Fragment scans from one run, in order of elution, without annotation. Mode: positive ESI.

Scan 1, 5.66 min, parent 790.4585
strong (>30%): 693.476 694.483
medium (5-30%): 89.059 689.525 695.482
weak (<5%): 177.115

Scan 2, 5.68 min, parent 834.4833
strong (>30%): 737.499 738.501
medium (5-30%): 733.553 739.511
weak (<5%): 301.275 732.532 734.564

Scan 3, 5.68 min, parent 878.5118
strong (>30%): 781.529 782.534
medium (5-30%): 777.585 783.526

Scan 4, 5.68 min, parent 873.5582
strong (>30%): 776.573 777.573 781.524
medium (5-30%): 89.060 133.085 166.083 257.250 314.272 778.580 782.530

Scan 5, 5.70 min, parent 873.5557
strong (>30%): 776.573 777.576 781.526
medium (5-30%): 133.085 708.846 778.569 782.536 861.483
weak (<5%): 193.130 319.267

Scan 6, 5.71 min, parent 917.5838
strong (>30%): 820.602 821.601 825.558
medium (5-30%): 89.060 117.076 177.111 188.105 257.246 822.599 826.567

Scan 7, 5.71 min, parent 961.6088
strong (>30%): 864.622 865.633 869.583 870.589
medium (5-30%): 133.087 177.112 221.141 251.086 301.270 847.591

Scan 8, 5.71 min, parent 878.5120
strong (>30%): 781.529 782.531
medium (5-30%): 133.086 778.568 783.533
weak (<5%): 89.060 861.478

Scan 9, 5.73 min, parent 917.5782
strong (>30%): 820.599 821.605 825.553
medium (5-30%): 89.058 133.086 177.111 257.250 804.576 822.605 826.574

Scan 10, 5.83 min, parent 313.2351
strong (>30%): 313.235
weak (<5%): 113.054 117.071 119.078 131.949 172.075 198.091 249.189 251.124 279.154

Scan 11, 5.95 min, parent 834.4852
strong (>30%): 737.501 738.506
medium (5-30%): 739.510

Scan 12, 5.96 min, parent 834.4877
strong (>30%): 737.501 738.506
medium (5-30%): 133.087 733.550 739.509

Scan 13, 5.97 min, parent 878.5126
strong (>30%): 781.529 782.530
medium (5-30%): 777.582 778.578 783.533

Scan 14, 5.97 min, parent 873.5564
strong (>30%): 776.573 777.579 781.527
medium (5-30%): 133.084 177.112 301.272 759.548 778.578 782.533
weak (<5%): 776.471

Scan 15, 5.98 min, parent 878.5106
strong (>30%): 781.529 782.531
medium (5-30%): 777.569 783.541

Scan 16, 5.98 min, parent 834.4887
strong (>30%): 737.503 738.508
medium (5-30%): 733.552 739.509
weak (<5%): 89.059

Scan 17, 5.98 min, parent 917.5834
strong (>30%): 820.599 821.603 825.554
medium (5-30%): 89.059 133.087 177.111 803.572 822.608 826.561
weak (<5%): 257.252

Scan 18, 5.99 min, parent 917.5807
strong (>30%): 820.602 821.604 825.555
medium (5-30%): 133.086 177.113 257.250 822.607 826.561 900.564
weak (<5%): 221.147

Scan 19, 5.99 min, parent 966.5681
strong (>30%): 869.582 870.581
medium (5-30%): 865.633 866.630 871.591

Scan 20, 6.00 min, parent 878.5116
strong (>30%): 781.529 782.531
medium (5-30%): 777.583 783.534

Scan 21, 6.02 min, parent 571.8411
strong (>30%): 89.060 133.087 177.111 221.139 520.871 521.375 529.380 531.866 532.366 534.344

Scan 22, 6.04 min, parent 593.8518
strong (>30%): 89.060 133.086 144.077 177.114 551.391 553.879 554.375 554.881
medium (5-30%): 542.893 591.374

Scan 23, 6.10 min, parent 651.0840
strong (>30%): 89.059 133.086 177.114 291.231 651.081
medium (5-30%): 85.100 210.120 221.140 247.204 407.203

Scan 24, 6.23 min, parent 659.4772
strong (>30%): 227.201
medium (5-30%): 89.060 133.086 177.113 228.204 641.448 642.450 656.442 656.943 659.478

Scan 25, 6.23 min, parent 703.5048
strong (>30%): 227.201
medium (5-30%): 89.060 133.086 177.113 228.205 685.474 700.470 700.971 701.472 703.505

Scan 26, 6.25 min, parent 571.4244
strong (>30%): 227.201
medium (5-30%): 89.060 133.086 228.204 553.395 554.399 571.425

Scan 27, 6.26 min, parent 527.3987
strong (>30%): 227.201
medium (5-30%): 228.205 509.368 510.373 527.398
weak (<5%): 89.060

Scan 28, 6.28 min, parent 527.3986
strong (>30%): 227.201
medium (5-30%): 89.060 228.204 509.369 510.371 527.399
weak (<5%): 133.086

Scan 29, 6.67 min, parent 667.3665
strong (>30%): 667.367
medium (5-30%): 427.276 487.308 523.480 547.329 605.368 607.350 608.348 664.369 665.386

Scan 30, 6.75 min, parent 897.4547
strong (>30%): 897.446
medium (5-30%): 119.086 597.349 717.379 835.433 837.414 838.436 839.426 893.433 895.468

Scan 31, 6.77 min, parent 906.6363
strong (>30%): 255.232 906.645
medium (5-30%): 89.062 133.088 147.120 177.113 256.237 489.298 549.319 904.535

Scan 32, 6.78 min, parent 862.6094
strong (>30%): 255.232 862.616
medium (5-30%): 89.058 133.087 177.113 256.233
weak (<5%): 255.197 551.222 845.561 861.069

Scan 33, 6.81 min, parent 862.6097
strong (>30%): 255.232 862.611
medium (5-30%): 89.061 133.086 177.116 256.236
weak (<5%): 845.582

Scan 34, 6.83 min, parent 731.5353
strong (>30%): 255.232 731.535
medium (5-30%): 89.060 133.085 256.236 713.501 714.506

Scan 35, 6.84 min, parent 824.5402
strong (>30%): 824.539
medium (5-30%): 133.088 173.133 201.166 256.238 584.345 821.009 821.142 821.497
weak (<5%): 822.527

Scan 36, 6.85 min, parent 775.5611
strong (>30%): 255.233
medium (5-30%): 89.061 133.086 256.237 775.558
weak (<5%): 757.527

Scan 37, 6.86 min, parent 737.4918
strong (>30%): 735.486
medium (5-30%): 737.491

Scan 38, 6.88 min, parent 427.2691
strong (>30%): 427.267
weak (<5%): 87.045 161.135 177.156 181.143 183.120 185.140 282.215 307.176 312.295

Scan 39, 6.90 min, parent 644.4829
strong (>30%): 255.232 642.478
medium (5-30%): 89.060 256.236 625.453
weak (<5%): 133.087 626.454

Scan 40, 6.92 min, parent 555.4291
strong (>30%): 255.232
medium (5-30%): 256.236 537.401 538.401 555.429

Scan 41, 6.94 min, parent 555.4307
strong (>30%): 255.232
medium (5-30%): 256.236 537.399 555.431
weak (<5%): 538.403

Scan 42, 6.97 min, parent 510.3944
strong (>30%): 142.027 255.231 369.352
medium (5-30%): 142.939 147.118 256.236 493.376 510.400
weak (<5%): 133.088 370.359

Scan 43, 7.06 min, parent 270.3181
strong (>30%): 270.314
medium (5-30%): 91.055 127.074 176.050 197.161

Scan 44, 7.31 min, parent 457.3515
strong (>30%): 457.349
weak (<5%): 121.100 165.086 192.052 307.265 342.814 378.382 437.373 441.341 455.336

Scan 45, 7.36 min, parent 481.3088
strong (>30%): 283.262 479.331 481.309
medium (5-30%): 89.059 133.081 135.094 177.113 284.267 285.260 479.386

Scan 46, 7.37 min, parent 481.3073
strong (>30%): 283.264 481.308
medium (5-30%): 89.059 133.086 177.111 284.270 470.319 479.335
weak (<5%): 175.075 378.234

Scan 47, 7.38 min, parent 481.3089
strong (>30%): 283.264 481.306
medium (5-30%): 95.119 133.084 199.167 221.140 239.243 283.215 284.271 479.329

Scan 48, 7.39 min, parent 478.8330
strong (>30%): 133.084 177.108 283.264
medium (5-30%): 109.096 254.147 284.263 313.274 351.195 371.248 476.288

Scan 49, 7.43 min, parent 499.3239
strong (>30%): 499.323
medium (5-30%): 81.071 89.062 94.999 151.152 168.109 254.141 283.267 404.313 497.339

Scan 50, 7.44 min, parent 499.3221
strong (>30%): 499.324
medium (5-30%): 81.067 89.061 156.147 381.300 441.316 496.347 497.346
weak (<5%): 136.121 185.111

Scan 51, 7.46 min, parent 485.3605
strong (>30%): 485.358
medium (5-30%): 91.037 121.099 134.092 201.167 208.958 427.365 428.358 482.806 483.537

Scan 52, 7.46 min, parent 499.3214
strong (>30%): 81.072 124.084 135.113 149.128 177.116 231.211 249.148 409.348 441.284 497.338

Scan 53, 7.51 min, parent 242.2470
strong (>30%): 83.086 127.104 184.899

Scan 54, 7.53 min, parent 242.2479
strong (>30%): 242.249
medium (5-30%): 223.150

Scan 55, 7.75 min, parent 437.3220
strong (>30%): 98.983 437.325
weak (<5%): 100.988 116.988 229.184 280.232 319.199 385.245 435.225 435.299

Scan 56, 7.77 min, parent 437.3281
strong (>30%): 98.983 437.324
medium (5-30%): 116.994 435.303
weak (<5%): 177.111 177.176 314.296 378.264 396.219 419.361

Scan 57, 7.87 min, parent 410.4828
strong (>30%): 151.111 171.138 190.104 221.161 271.219 273.245 350.241 381.032 392.320

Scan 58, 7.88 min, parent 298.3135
strong (>30%): 256.264 298.310
medium (5-30%): 83.087 102.091 129.069 254.269 257.272
weak (<5%): 251.885 296.287

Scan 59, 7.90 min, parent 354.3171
strong (>30%): 331.304 354.320
medium (5-30%): 81.066 131.954 232.940 296.291 313.291 329.287 332.306 338.335

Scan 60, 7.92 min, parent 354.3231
strong (>30%): 331.304
medium (5-30%): 77.007 95.017 111.113 145.106 147.084 313.291 314.296 332.302 349.316

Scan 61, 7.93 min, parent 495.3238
strong (>30%): 311.294 495.322
medium (5-30%): 89.061 312.301
weak (<5%): 133.085 163.147 177.111 268.270 433.319 493.348

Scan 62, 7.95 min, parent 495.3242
strong (>30%): 311.294 495.323
medium (5-30%): 98.985 133.088 172.142 177.111 221.142 312.309 320.774 493.351

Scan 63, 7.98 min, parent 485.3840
strong (>30%): 485.378
medium (5-30%): 87.045 99.042 109.101 116.116 185.137 213.167 219.213 311.284 407.348

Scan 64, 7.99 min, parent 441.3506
strong (>30%): 438.505 441.354
medium (5-30%): 87.046 95.085 142.053 300.197 323.865 337.695 439.336 439.499

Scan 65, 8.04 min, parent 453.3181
strong (>30%): 453.324
medium (5-30%): 137.019 225.182 238.255 267.274 395.332
weak (<5%): 112.122 123.115 133.088 187.043

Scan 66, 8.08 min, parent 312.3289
strong (>30%): 312.329
medium (5-30%): 83.086 252.072 255.201 271.278 310.304
weak (<5%): 122.059 270.285

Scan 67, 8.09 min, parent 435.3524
strong (>30%): 98.984
medium (5-30%): 113.023 116.994 123.121 251.794 267.172 283.260 284.260 333.173 433.304

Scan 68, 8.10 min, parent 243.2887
strong (>30%): 85.103 243.285
medium (5-30%): 99.117 142.127 185.117 226.176

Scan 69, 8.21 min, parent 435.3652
strong (>30%): 98.984 311.297
medium (5-30%): 116.993 180.981 267.174 312.296 391.711 401.114 420.254 433.300

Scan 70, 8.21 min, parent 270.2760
strong (>30%): 84.079 85.101 111.118 176.149 200.198 212.201

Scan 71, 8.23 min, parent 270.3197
strong (>30%): 270.316
medium (5-30%): 236.875
weak (<5%): 85.101 165.166 189.112 227.067 235.166 238.253

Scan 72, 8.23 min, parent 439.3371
strong (>30%): 439.339
weak (<5%): 96.092 100.993 227.179 255.171 260.146 422.395 423.181 437.234 437.313

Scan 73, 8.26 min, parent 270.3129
strong (>30%): 270.316
medium (5-30%): 85.092 111.107 141.125

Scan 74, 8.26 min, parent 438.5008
strong (>30%): 438.505
medium (5-30%): 98.984 101.064 149.131 151.078 176.144 216.030 259.174 423.194 436.483

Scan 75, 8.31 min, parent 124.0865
strong (>30%): 124.087
medium (5-30%): 83.062

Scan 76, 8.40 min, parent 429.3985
strong (>30%): 109.102 393.376 427.303
medium (5-30%): 110.106 127.117 174.122 214.984 267.275 394.367 412.384

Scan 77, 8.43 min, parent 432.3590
strong (>30%): 98.984 109.101 191.106 432.361
medium (5-30%): 164.082 167.066 180.979 213.010 214.983 415.383

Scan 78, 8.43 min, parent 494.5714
strong (>30%): 494.567
medium (5-30%): 98.985 176.987 177.167 198.090 239.152 267.172 281.045 331.112 435.348

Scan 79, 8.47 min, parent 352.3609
strong (>30%): 352.359
medium (5-30%): 83.083 100.074 125.129 195.120 251.118 289.754
weak (<5%): 313.330 320.324

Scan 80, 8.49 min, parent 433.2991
strong (>30%): 98.985
medium (5-30%): 116.995 163.110 180.009 196.974 227.215 283.099 431.260 431.342 433.300

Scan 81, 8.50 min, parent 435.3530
strong (>30%): 98.984
medium (5-30%): 116.995 228.991 433.291
weak (<5%): 197.011 234.006 249.017 267.169

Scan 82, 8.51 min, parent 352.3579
strong (>30%): 352.357
medium (5-30%): 100.073 151.141 175.014 184.075 203.133 215.176 263.239 312.320 335.321

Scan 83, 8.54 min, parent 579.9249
strong (>30%): 115.075 115.111 187.148 214.154 272.204 311.306 404.345 523.452 559.480 560.479

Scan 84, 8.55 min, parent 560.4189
strong (>30%): 557.437
medium (5-30%): 115.111 117.090 145.099 173.152 174.137 175.135 233.175 291.220 558.441

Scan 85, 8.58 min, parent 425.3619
strong (>30%): 425.360
medium (5-30%): 85.101 86.096 89.059 156.083 167.059 223.115 389.679 423.256 423.767

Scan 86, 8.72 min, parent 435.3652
strong (>30%): 98.983
medium (5-30%): 116.993 121.024 433.296
weak (<5%): 281.105

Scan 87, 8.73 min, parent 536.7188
strong (>30%): 117.089 282.279
medium (5-30%): 165.091 186.124 227.203 235.131 271.273 285.014 299.300 369.351

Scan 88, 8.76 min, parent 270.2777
strong (>30%): 270.274
medium (5-30%): 85.101 184.078 185.822 209.169 256.177

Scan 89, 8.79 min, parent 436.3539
strong (>30%): 98.984
medium (5-30%): 116.993 195.990 267.176 433.295 434.294
weak (<5%): 231.012

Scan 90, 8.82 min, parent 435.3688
strong (>30%): 98.984
medium (5-30%): 116.996 267.170 433.299

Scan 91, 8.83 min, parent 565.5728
strong (>30%): 282.282 299.308 310.314 311.311 565.573
medium (5-30%): 184.169 281.298 283.281 300.316 563.378

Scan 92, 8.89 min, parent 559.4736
strong (>30%): 559.479
medium (5-30%): 87.046 95.086 124.084 135.109 146.104 178.075 331.208 423.423 557.458

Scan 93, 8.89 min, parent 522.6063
strong (>30%): 155.011 163.073 190.899 203.126 253.157 271.750 283.263 415.022 509.298 520.567

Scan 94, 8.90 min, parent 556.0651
strong (>30%): 87.043 117.091 123.120 124.085 149.139 175.132 244.168 291.211 319.278 554.422

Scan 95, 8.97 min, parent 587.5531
strong (>30%): 587.549
medium (5-30%): 87.062 87.081 97.102 129.090 175.140 243.151 319.217 572.472 585.455

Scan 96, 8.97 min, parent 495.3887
strong (>30%): 98.984
medium (5-30%): 245.197 267.175 435.273 435.360 457.344 493.549
weak (<5%): 117.045 187.041 228.024

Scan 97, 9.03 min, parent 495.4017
strong (>30%): 98.983 435.362
medium (5-30%): 87.040 133.095 236.250 267.169 270.328 281.276 492.374 493.561

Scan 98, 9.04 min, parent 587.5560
strong (>30%): 587.549
medium (5-30%): 83.086 139.116 145.100 175.142 233.173 284.816 303.226 585.412 585.472

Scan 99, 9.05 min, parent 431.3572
strong (>30%): 98.984 431.357
medium (5-30%): 85.102 116.994 149.060 177.096 191.105 397.340 429.274 429.364

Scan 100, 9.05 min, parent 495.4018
strong (>30%): 98.984
medium (5-30%): 85.101 133.081 147.102 155.017 267.170 268.174 303.236 435.372 493.225

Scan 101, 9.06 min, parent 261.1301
strong (>30%): 261.129
medium (5-30%): 101.095 113.060 123.067 170.098 193.156 220.172 232.039

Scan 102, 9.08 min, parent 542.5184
strong (>30%): 252.269 266.278 270.279 501.275 506.490 523.391 524.498 524.531 525.464 525.517

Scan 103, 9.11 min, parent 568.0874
strong (>30%): 282.280 310.312 565.568
medium (5-30%): 281.295 283.283 299.305 309.327 311.314 327.338 566.565

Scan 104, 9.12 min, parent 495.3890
strong (>30%): 98.984 267.172
medium (5-30%): 116.993 123.052 148.059 187.111 255.224 435.330 435.363 436.356

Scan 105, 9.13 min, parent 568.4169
strong (>30%): 282.281 310.311 565.566 566.571
medium (5-30%): 281.294 283.284 299.305 309.327 311.317 327.338

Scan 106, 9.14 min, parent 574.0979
strong (>30%): 117.091 186.127 233.176
medium (5-30%): 81.032 87.045 99.081 175.136 215.150 363.249 571.418

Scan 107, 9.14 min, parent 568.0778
strong (>30%): 282.279 310.313 565.565 566.570
medium (5-30%): 175.132 281.296 283.284 299.307 311.313 327.335

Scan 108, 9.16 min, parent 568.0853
strong (>30%): 282.280 310.310 311.314 565.568 566.573
medium (5-30%): 175.134 281.295 283.285 299.304 327.340

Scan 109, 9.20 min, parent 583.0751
strong (>30%): 81.032 117.091 175.129 186.126 581.446
medium (5-30%): 101.096 273.192 296.260 534.525 580.249

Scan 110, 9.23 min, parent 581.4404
strong (>30%): 117.090 581.445
medium (5-30%): 282.278 380.253 487.326 523.554 524.342 578.402 579.240 579.550

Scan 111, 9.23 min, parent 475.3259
strong (>30%): 98.985 267.173 435.360
medium (5-30%): 116.996 137.101 148.933 431.350 473.282 473.302 473.351

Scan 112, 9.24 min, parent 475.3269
strong (>30%): 98.984
medium (5-30%): 177.121 267.170 313.268 435.355 472.331 473.295
weak (<5%): 171.016 257.253 431.348

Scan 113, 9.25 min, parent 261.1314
strong (>30%): 261.132
medium (5-30%): 165.097 176.062 231.032 246.050

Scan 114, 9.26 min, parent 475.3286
strong (>30%): 98.984
medium (5-30%): 91.039 116.996 153.091 267.175 435.353 459.281 472.335 473.312 473.428

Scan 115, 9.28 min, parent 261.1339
strong (>30%): 261.131
medium (5-30%): 203.066 217.159 229.130

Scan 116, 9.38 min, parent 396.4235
strong (>30%): 396.420
medium (5-30%): 200.196 201.197 204.155 213.090 228.237 335.220 375.177 394.407

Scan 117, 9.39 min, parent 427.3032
strong (>30%): 427.305
medium (5-30%): 133.102 186.089 310.843 337.327 383.250 388.124 399.210 407.269 409.430

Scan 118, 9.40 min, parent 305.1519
strong (>30%): 80.950 113.059 303.095 303.137

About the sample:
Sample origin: Homo sapiens
Acquired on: maXis impact HD
Preparation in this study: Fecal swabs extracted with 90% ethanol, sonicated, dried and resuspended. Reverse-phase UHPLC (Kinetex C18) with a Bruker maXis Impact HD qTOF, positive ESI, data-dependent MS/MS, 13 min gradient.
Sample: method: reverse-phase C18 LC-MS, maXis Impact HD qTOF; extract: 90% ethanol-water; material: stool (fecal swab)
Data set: American Gut Phase 1 - Metabolomics
Tags: human, stool, fecal, metabolome
Accession: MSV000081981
